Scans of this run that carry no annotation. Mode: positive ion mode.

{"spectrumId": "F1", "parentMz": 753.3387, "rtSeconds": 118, "ms2": {"493.2008": 10, "290.1249": 10, "261.1439": 28, "205.0910": 11, "204.0854": 100, "186.0755": 13, "168.0646": 7}}

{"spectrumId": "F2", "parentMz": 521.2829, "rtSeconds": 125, "ms2": {"262.1463": 6, "261.1438": 100, "244.1192": 24, "199.1107": 5, "198.1125": 10}}

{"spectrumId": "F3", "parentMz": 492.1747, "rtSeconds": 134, "ms2": {"232.1246": 13, "231.1219": 75, "218.1378": 4, "214.1141": 7, "213.1116": 100, "175.0949": 26, "157.0857": 29, "146.0672": 4}}

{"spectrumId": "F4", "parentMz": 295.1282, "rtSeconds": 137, "ms2": {"247.1046": 6, "232.0956": 33, "187.0944": 13, "186.0903": 100, "184.0753": 7, "169.0830": 5, "169.0667": 6, "166.0855": 14, "158.0952": 9, "149.0584": 16}}

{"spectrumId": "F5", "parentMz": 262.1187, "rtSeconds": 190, "ms2": {"220.0702": 7, "217.0940": 11, "203.0629": 5, "202.0600": 35, "199.0864": 18, "191.0669": 6, "174.0660": 29, "171.0930": 4, "150.0358": 7, "149.0337": 100, "148.0515": 13, "147.0552": 38}}

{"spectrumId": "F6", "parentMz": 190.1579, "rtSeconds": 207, "ms2": {"190.1582": 30, "161.1181": 2, "160.1118": 9, "148.1082": 10, "147.1032": 100, "146.0953": 15}}

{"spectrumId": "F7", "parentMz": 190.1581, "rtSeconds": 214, "ms2": {"190.1577": 33, "174.1285": 3, "160.1120": 20, "149.0815": 11, "148.1069": 7, "147.1026": 100, "146.0954": 100}}

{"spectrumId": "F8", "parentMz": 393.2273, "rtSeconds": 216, "ms2": {"238.0673": 5, "198.1206": 10, "197.1163": 100, "180.1091": 8, "179.1058": 88, "162.0970": 6, "161.0956": 27, "151.1105": 9}}

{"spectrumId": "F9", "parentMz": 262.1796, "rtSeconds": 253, "ms2": {"262.1794": 100, "260.2022": 5, "190.0872": 6, "178.0842": 13, "177.0796": 5, "177.0550": 26, "149.0990": 4, "149.0582": 9, "148.0746": 26, "146.0967": 6}}

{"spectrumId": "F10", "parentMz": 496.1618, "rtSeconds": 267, "ms2": {"253.1175": 4, "237.1064": 5, "236.1127": 19, "235.1095": 100, "209.0095": 6, "190.9989": 4, "179.0812": 6, "163.0679": 5, "162.0768": 4, "161.0723": 74, "145.0597": 3}}

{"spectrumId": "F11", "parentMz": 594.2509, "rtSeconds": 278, "ms2": {"255.1160": 5, "254.1230": 6, "253.1199": 42, "237.1057": 14, "236.1124": 23, "235.1087": 100, "163.0600": 22, "161.0721": 36, "145.0486": 8}}

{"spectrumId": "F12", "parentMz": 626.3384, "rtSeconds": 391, "ms2": {"430.2478": 7, "429.2481": 54, "415.2350": 6, "397.2197": 17, "367.2538": 6, "365.2367": 5, "259.1543": 64, "246.1392": 18, "245.1374": 100, "228.1295": 8, "227.1286": 52, "203.1238": 11, "189.1099": 5, "171.1040": 8}}

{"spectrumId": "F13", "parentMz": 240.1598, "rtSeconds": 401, "ms2": {"182.1266": 6, "181.1215": 100, "164.1154": 5, "163.1113": 37, "153.1272": 3, "146.1024": 3, "145.1004": 21}}

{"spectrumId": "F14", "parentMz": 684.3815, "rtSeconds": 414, "ms2": {"343.2521": 6, "327.2440": 4, "326.2401": 16, "325.2378": 100, "324.9720": 4, "251.1997": 13, "163.0622": 4}}

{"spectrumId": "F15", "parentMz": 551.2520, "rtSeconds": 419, "ms2": {"251.1995": 10, "224.2092": 6, "223.2051": 50, "190.9994": 5, "172.9948": 7, "155.1064": 100}}

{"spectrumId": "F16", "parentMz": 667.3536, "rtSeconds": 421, "ms2": {"343.2452": 2, "326.2411": 12, "325.2373": 100, "251.1998": 8, "223.2054": 6, "155.1059": 21}}

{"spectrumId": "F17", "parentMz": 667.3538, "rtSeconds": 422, "ms2": {"327.2513": 6, "326.2390": 19, "325.2366": 100, "251.2006": 18, "233.1894": 3, "223.2038": 5, "205.1946": 6, "155.1046": 10, "145.0472": 3}}

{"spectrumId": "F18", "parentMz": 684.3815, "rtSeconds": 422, "ms2": {"343.2470": 3, "327.2521": 9, "326.2412": 19, "325.2374": 100, "251.2003": 17, "233.1884": 2, "163.0617": 3, "155.1059": 4, "145.0488": 3}}

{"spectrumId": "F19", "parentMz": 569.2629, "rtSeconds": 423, "ms2": {"551.2488": 4, "326.2408": 21, "325.2372": 100, "269.2129": 4, "252.2029": 13, "251.1999": 93, "234.1929": 5, "233.1891": 26, "223.2060": 17, "215.1791": 10, "205.1937": 9, "191.1788": 4, "190.9982": 3, "181.1232": 4, "173.1317": 4, "163.1106": 3, "159.1136": 4, "155.1052": 4, "153.1294": 3, "149.1332": 6}}

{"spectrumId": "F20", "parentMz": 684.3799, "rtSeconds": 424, "ms2": {"343.2503": 2, "327.2458": 2, "326.2413": 15, "325.2373": 100, "251.2009": 16, "233.1898": 2}}

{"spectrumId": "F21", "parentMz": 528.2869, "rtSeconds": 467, "ms2": {"528.2862": 100, "365.2308": 12}}

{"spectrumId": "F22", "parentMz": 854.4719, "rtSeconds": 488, "ms2": {"514.3433": 3, "513.3416": 3, "497.3456": 4, "496.3349": 28, "495.3302": 100, "327.2514": 3, "326.2399": 4, "325.2359": 17, "269.2098": 6, "245.1388": 15, "227.1282": 3, "155.1051": 3}}

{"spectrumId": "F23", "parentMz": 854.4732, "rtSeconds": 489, "ms2": {"513.3408": 13, "497.3406": 8, "496.3344": 30, "495.3315": 100, "326.2390": 4, "325.2372": 24, "269.2110": 2, "251.2021": 6, "245.1391": 14, "228.1305": 2, "227.1261": 10}}

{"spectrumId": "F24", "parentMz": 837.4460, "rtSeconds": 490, "ms2": {"513.3401": 3, "497.3406": 4, "496.3362": 15, "495.3315": 100, "326.2414": 8, "325.2365": 23, "269.2106": 5, "252.2070": 4, "251.1999": 18, "245.1373": 18, "228.1297": 3, "227.1272": 18, "171.1029": 3, "155.1053": 2}}

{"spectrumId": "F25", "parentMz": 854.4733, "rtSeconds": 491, "ms2": {"591.4948": 6, "513.3427": 11, "496.3340": 17, "495.3312": 100, "326.2391": 5, "325.2371": 13, "251.2053": 7, "245.1369": 15, "227.1251": 10}}

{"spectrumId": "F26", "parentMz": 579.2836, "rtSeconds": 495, "ms2": {"579.2784": 3, "354.2726": 5, "353.2703": 12, "297.2434": 3, "280.2336": 3, "279.2304": 18, "261.2234": 5, "252.2402": 9, "251.2367": 59, "239.1261": 3, "234.2272": 3, "233.2260": 4, "191.0017": 7, "184.1407": 7, "183.1375": 100, "170.1617": 3, "169.1580": 37, "155.1096": 3}}

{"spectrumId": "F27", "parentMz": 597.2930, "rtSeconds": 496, "ms2": {"580.2865": 3, "579.2829": 4, "354.2730": 19, "353.2687": 98, "297.2429": 3, "280.2361": 5, "279.2318": 27, "265.0379": 2, "261.2209": 6, "252.2411": 10, "251.2368": 62, "233.2258": 5, "209.0113": 3, "191.0004": 5, "184.1397": 7, "183.1376": 100, "170.1614": 3, "169.1580": 23}}

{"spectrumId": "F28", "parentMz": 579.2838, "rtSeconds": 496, "ms2": {"462.3063": 2, "354.2699": 3, "353.2696": 13, "297.2464": 2, "280.2341": 4, "279.2320": 18, "261.2201": 4, "252.2403": 14, "251.2368": 83, "233.2260": 4, "224.1681": 3, "209.0108": 3, "190.9996": 12, "184.1417": 9, "183.1375": 100, "170.1590": 2, "169.1584": 38, "165.0563": 3, "151.1477": 3, "149.0955": 4, "148.9196": 2}}

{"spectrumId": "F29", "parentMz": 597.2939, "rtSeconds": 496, "ms2": {"579.2827": 4, "354.2729": 20, "353.2690": 97, "297.2439": 3, "280.2352": 7, "279.2325": 29, "252.2406": 11, "251.2372": 66, "233.2262": 3, "184.1404": 12, "183.1374": 100, "169.1588": 18}}

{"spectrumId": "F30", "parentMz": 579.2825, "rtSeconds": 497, "ms2": {"353.2703": 13, "279.2321": 23, "261.2198": 8, "252.2421": 6, "251.2378": 57, "233.2284": 4, "201.1531": 6, "191.0010": 6, "184.1429": 6, "183.1371": 100, "171.1048": 4, "169.1577": 27}}

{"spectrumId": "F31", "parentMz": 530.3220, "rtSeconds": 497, "ms2": {"530.3240": 12, "277.2155": 3, "263.1225": 11, "262.1183": 100, "251.2039": 3, "234.1223": 5, "220.0702": 13, "218.1286": 11, "217.0955": 4, "202.0600": 4, "176.0808": 4, "147.1152": 2}}

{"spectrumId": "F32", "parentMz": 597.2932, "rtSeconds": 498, "ms2": {"579.2823": 7, "354.2737": 20, "353.2689": 100, "297.2377": 4, "280.2352": 10, "279.2318": 50, "262.2242": 5, "261.2219": 15, "252.2392": 4, "251.2372": 33, "250.0616": 3, "243.2087": 7, "233.2264": 8, "219.2160": 3, "184.1411": 5, "183.1378": 31, "181.1578": 4, "173.1325": 4, "169.1600": 11, "153.1262": 15}}

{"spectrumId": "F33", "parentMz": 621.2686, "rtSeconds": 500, "ms2": {"621.2642": 58, "601.2677": 5, "586.3300": 5, "585.3245": 8, "522.3107": 5, "521.3043": 5, "443.1868": 6, "419.1426": 11, "415.2320": 21, "397.2182": 18, "395.2673": 11, "394.2641": 36, "393.2619": 100, "342.0525": 5, "341.0510": 7, "319.2236": 8, "237.1050": 8, "227.1274": 22, "171.1027": 6}}

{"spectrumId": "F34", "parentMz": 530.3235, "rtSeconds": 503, "ms2": {"530.3228": 19, "263.1212": 13, "262.1180": 100, "234.1234": 2, "220.0706": 8, "218.1283": 6, "217.0966": 2, "202.0623": 3, "176.0817": 4, "173.1076": 3}}

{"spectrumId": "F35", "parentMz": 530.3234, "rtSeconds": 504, "ms2": {"530.3223": 10, "263.1220": 11, "262.1187": 100, "251.1996": 4, "234.1230": 7, "220.0722": 10, "218.1262": 8, "218.0994": 2, "217.0962": 4, "202.0614": 4, "176.0829": 5, "173.1074": 3, "155.1068": 3}}

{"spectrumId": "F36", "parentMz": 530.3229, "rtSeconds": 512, "ms2": {"530.3215": 13, "277.2172": 3, "263.1212": 17, "262.1184": 100, "251.2019": 2, "234.1227": 8, "227.1246": 2, "220.0723": 10, "218.1290": 9, "217.0970": 2, "202.0618": 2, "176.0806": 5}}

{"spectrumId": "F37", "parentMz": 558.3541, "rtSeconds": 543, "ms2": {"558.3531": 19, "279.2320": 3, "263.1218": 13, "262.1184": 100, "234.1230": 4, "220.0727": 7, "218.1287": 9, "217.0957": 4, "202.0619": 2, "176.0829": 3}}

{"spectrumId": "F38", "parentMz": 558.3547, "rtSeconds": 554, "ms2": {"558.3538": 26, "299.2606": 7, "292.1980": 3, "291.1931": 35, "263.1223": 15, "262.1185": 100, "234.1236": 4, "227.1338": 2, "225.2217": 5, "221.0735": 4, "220.0717": 5, "218.1263": 7, "217.0952": 5, "195.8055": 2, "176.0813": 4}}

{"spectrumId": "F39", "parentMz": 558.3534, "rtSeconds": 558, "ms2": {"558.3541": 19, "291.1924": 4, "279.2338": 2, "263.1216": 11, "262.1188": 100, "220.0720": 6, "219.1293": 2, "218.1286": 10, "217.0958": 3, "176.0813": 3}}

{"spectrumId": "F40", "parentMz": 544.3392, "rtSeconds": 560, "ms2": {"544.3387": 20, "300.2070": 4, "263.1204": 18, "262.1185": 100, "244.1067": 4, "220.0710": 7, "218.1307": 7, "217.0987": 6, "202.0613": 4, "176.0825": 4, "155.1065": 4}}

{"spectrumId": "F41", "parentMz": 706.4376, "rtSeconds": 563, "ms2": {"510.3515": 27, "509.3470": 100, "495.3318": 11, "479.3388": 3, "327.2419": 2, "326.2404": 12, "325.2371": 59, "309.2435": 4, "269.2109": 6, "260.1584": 3, "259.1541": 45, "251.1993": 6, "245.1382": 2, "227.1276": 16, "223.2059": 8, "203.1252": 3, "155.1072": 19}}

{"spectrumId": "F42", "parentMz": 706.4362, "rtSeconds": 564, "ms2": {"511.3563": 3, "510.3514": 33, "509.3470": 100, "495.3305": 9, "479.3352": 4, "477.3209": 4, "327.2505": 3, "326.2400": 14, "325.2365": 63, "318.2407": 3, "309.2415": 5, "269.2116": 3, "260.1595": 7, "259.1539": 63, "252.2028": 6, "251.2004": 28, "245.1363": 4, "228.1307": 6, "227.1273": 15, "203.1263": 5, "189.1115": 3, "155.1058": 6}}

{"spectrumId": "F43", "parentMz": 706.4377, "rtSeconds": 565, "ms2": {"511.3570": 4, "510.3495": 28, "509.3472": 100, "496.3341": 2, "495.3331": 9, "327.2525": 4, "326.2397": 16, "325.2372": 67, "260.1576": 11, "259.1536": 52, "252.2035": 3, "251.2002": 27, "233.1892": 3, "228.1288": 2, "227.1273": 14, "223.2039": 3, "206.1996": 2, "205.1936": 5, "203.1257": 3, "155.1052": 2, "153.0909": 2, "149.1329": 2}}

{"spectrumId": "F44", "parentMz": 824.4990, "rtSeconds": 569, "ms2": {"500.3944": 6, "484.3878": 3, "483.3868": 25, "482.3842": 100, "314.2762": 4, "313.2742": 22, "244.1539": 16, "170.1167": 10}}

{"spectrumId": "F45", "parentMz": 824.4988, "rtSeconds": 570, "ms2": {"500.3937": 4, "483.3883": 22, "482.3836": 100, "314.2766": 6, "313.2739": 25, "245.1586": 2, "244.1541": 14, "170.1169": 11}}

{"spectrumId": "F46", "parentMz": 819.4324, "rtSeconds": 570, "ms2": {"819.4344": 100, "817.4818": 5, "539.2908": 7, "325.2350": 7, "315.2789": 5, "313.2735": 13}}

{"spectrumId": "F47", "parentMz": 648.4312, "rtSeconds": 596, "ms2": {"515.3185": 2, "469.3705": 22, "468.3688": 100, "352.2518": 6, "351.2502": 17, "351.2120": 2, "350.2400": 2, "319.2257": 3, "314.2779": 13, "313.2734": 74, "231.1427": 3, "230.1383": 25, "213.1122": 4, "175.0948": 3, "174.1116": 15, "157.1053": 4, "156.1016": 43}}

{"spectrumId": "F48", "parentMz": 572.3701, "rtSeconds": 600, "ms2": {"572.3687": 23, "515.3184": 5, "313.2737": 19, "279.2328": 3, "277.2159": 3, "263.1224": 11, "262.1184": 100, "239.2361": 12, "234.1227": 4, "220.0711": 7, "218.1295": 11, "176.0825": 6}}

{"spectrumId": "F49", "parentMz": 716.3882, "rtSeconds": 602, "ms2": {"716.3866": 3, "539.2848": 5, "456.3421": 13, "455.3367": 56, "443.1210": 8, "425.1084": 9, "349.2336": 4, "331.2927": 3, "314.2760": 16, "313.2731": 100, "251.2001": 3, "239.2371": 4, "218.1093": 6, "217.1072": 70, "200.0998": 4, "199.0955": 21, "161.0796": 6}}

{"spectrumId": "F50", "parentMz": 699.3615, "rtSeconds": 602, "ms2": {"539.2868": 9, "456.3419": 8, "455.3360": 52, "443.1220": 5, "425.1076": 9, "330.2528": 4, "314.2750": 26, "313.2735": 100, "262.1175": 6, "239.2358": 14, "218.1085": 9, "217.1069": 76, "199.0960": 36, "161.0828": 4}}

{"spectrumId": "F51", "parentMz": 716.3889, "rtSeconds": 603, "ms2": {"714.4124": 4, "663.3440": 5, "539.2896": 9, "536.4019": 5, "509.3368": 3, "456.3385": 8, "455.3365": 75, "425.1132": 9, "331.2809": 3, "314.2781": 11, "313.2736": 100, "239.2369": 5, "224.1292": 8, "218.1124": 6, "217.1068": 83, "209.0113": 5, "199.0963": 15, "191.0017": 5, "161.0829": 4}}

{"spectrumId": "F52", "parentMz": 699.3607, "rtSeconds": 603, "ms2": {"539.2867": 9, "456.3422": 14, "455.3351": 66, "425.1125": 9, "314.2780": 15, "313.2720": 100, "239.2379": 14, "218.1101": 11, "217.1066": 90, "199.0954": 22, "186.9269": 5, "161.0794": 11}}

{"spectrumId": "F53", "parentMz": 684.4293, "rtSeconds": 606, "ms2": {"684.4284": 100, "497.3097": 11, "314.2787": 3, "313.2734": 7, "295.1119": 4, "235.1090": 4}}

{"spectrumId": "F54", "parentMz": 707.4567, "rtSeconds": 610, "ms2": {"528.3978": 3, "527.3937": 12, "426.2173": 16, "425.2143": 100, "365.1935": 3, "314.2770": 3, "313.2739": 18, "305.2085": 10, "289.1652": 7, "271.1539": 7, "253.1419": 4, "197.1165": 2}}

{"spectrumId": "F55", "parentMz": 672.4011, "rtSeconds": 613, "ms2": {"672.4000": 100, "670.3863": 3, "552.3527": 2, "509.3472": 4, "498.3096": 8, "497.3069": 19, "415.1606": 4, "313.2746": 6, "251.2032": 2, "166.1352": 2}}

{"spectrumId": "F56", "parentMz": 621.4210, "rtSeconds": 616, "ms2": {"443.3640": 2, "442.3622": 8, "441.3578": 29, "314.2760": 14, "313.2739": 100, "239.2371": 14, "204.1299": 3, "203.1270": 24, "185.1172": 2}}

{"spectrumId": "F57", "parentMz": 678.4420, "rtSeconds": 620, "ms2": {"483.3656": 4, "482.3559": 23, "481.3534": 100, "314.2755": 8, "313.2736": 68, "244.1263": 8, "243.1219": 61, "239.2356": 5, "225.1124": 2, "187.0958": 10, "169.0870": 7, "151.0749": 5}}

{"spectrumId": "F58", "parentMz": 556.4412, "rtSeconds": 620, "ms2": {"539.3937": 14, "537.3746": 7, "497.3981": 5, "314.2776": 11, "313.2735": 100, "301.1631": 11, "299.1464": 8, "283.1541": 26, "281.1362": 7, "257.2487": 6, "239.2339": 13, "227.1262": 24, "209.1176": 10, "191.1056": 17, "182.1252": 5, "181.1228": 17, "179.1076": 5, "177.1075": 6, "163.1114": 11, "161.0940": 11, "153.1278": 12, "145.0969": 5}}

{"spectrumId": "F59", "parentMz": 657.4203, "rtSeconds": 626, "ms2": {"657.4179": 100, "498.3116": 2, "497.3099": 10, "495.3722": 1, "475.3253": 1, "457.3909": 1, "402.1805": 1, "401.1792": 4, "319.2249": 1, "314.2757": 1, "313.2748": 1, "239.2386": 1, "145.1016": 1}}

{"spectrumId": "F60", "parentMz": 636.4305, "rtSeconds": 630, "ms2": {"455.3745": 6, "440.3438": 15, "439.3418": 65, "314.2762": 24, "313.2735": 100, "240.2404": 4, "239.2379": 4, "217.1424": 7, "202.1157": 10, "201.1118": 44}}

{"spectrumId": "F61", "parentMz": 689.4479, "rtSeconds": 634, "ms2": {"511.3916": 3, "510.3862": 20, "509.3837": 100, "496.4362": 14, "480.4421": 3, "478.4283": 5, "314.2763": 10, "313.2735": 72, "272.1581": 7, "271.1543": 68, "254.1463": 8, "253.1438": 83, "239.2365": 3, "215.1275": 3, "201.1485": 2, "197.1171": 3, "169.1218": 7, "151.1105": 11}}

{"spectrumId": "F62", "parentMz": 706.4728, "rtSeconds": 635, "ms2": {"528.4013": 6, "527.3939": 28, "511.3947": 4, "510.4864": 5, "510.3876": 15, "509.3830": 61, "496.4360": 6, "492.4726": 3, "481.3458": 4, "365.2669": 3, "314.2777": 16, "313.2734": 100, "290.1695": 3, "289.1639": 38, "271.1541": 39, "254.1475": 3, "253.1430": 46, "239.2353": 4, "198.1232": 4, "173.1154": 3, "169.1214": 4, "151.1090": 3}}

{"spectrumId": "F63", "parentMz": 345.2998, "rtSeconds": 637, "ms2": {"328.2646": 40, "310.2555": 8, "301.2673": 15, "300.2690": 100, "298.2536": 4, "258.2224": 5, "189.1672": 5, "161.1306": 11, "147.1154": 13}}

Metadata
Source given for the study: environmental samples
Preparation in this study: PPL solid-phase extraction of DOM; reversed-phase LC-MS/MS, mostly positive mode, on Orbitrap instruments (Q Exactive, Q Exactive HF, LTQ Orbitrap Elite, ID-X).
Method: laboratory 10
Extract: PPL solid-phase extraction
Material: algae extract
Title: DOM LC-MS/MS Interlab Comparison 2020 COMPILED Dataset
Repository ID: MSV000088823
